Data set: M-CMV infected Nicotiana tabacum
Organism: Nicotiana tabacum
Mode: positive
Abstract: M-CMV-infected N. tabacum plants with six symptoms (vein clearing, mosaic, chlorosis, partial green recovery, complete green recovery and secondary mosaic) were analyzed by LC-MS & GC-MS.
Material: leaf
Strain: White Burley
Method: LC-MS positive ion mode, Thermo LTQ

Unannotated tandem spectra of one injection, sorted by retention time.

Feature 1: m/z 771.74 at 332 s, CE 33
491.38[1000]
492.44[294]
493.45[51]
519.52[384]
520.49[110]
521.45[27]

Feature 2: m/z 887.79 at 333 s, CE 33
547.53[410]
548.53[171]
549.53[39]
575.51[28]
579.51[29]
580.63[13]
607.42[1000]
608.42[358]
609.47[116]
610.53[19]
857.76[137]
858.79[79]
859.78[24]

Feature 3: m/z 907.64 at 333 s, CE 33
525.54[13]
553.45[1000]
554.43[255]
597.18[21]
628.52[34]
629.40[153]
630.51[37]
770.73[14]

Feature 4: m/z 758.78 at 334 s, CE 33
265.06[90]
281.16[1000]
282.27[134]
298.63[360]
324.77[70]
327.26[70]
341.27[205]
415.18[159]
429.17[242]
430.18[64]
478.54[65]
481.57[206]
502.79[375]
503.42[183]
504.13[152]
519.54[224]
721.80[69]
722.77[68]

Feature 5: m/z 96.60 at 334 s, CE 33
95.78[1000]
96.87[146]

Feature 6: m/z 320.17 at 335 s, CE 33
303.14[1000]

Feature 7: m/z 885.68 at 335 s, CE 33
547.46[550]
548.51[144]
575.48[26]
579.50[48]
580.54[13]
607.34[1000]
608.46[283]
857.79[156]
858.80[68]

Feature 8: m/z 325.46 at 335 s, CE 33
99.99[288]
207.14[130]
221.25[157]
236.13[154]
244.30[145]
257.20[137]
264.13[86]
269.36[137]
277.67[83]
279.02[176]
282.47[159]
287.34[85]
288.37[125]
293.29[265]
305.38[435]
306.40[1000]
307.42[985]
308.72[179]

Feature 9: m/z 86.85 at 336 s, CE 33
85.95[51]
86.88[1000]

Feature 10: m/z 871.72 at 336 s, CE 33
533.52[452]
534.56[138]
561.43[12]
592.72[224]
593.58[1000]
594.52[259]

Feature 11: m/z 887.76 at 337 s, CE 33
547.53[410]
548.49[154]
549.53[33]
575.50[24]
576.49[11]
579.55[31]
580.59[16]
607.41[1000]
608.44[361]
609.47[120]
610.56[22]
857.81[148]
858.87[78]
859.82[24]

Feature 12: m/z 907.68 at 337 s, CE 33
525.41[11]
553.40[1000]
554.43[286]
597.18[26]
628.51[28]
629.44[156]
630.46[44]
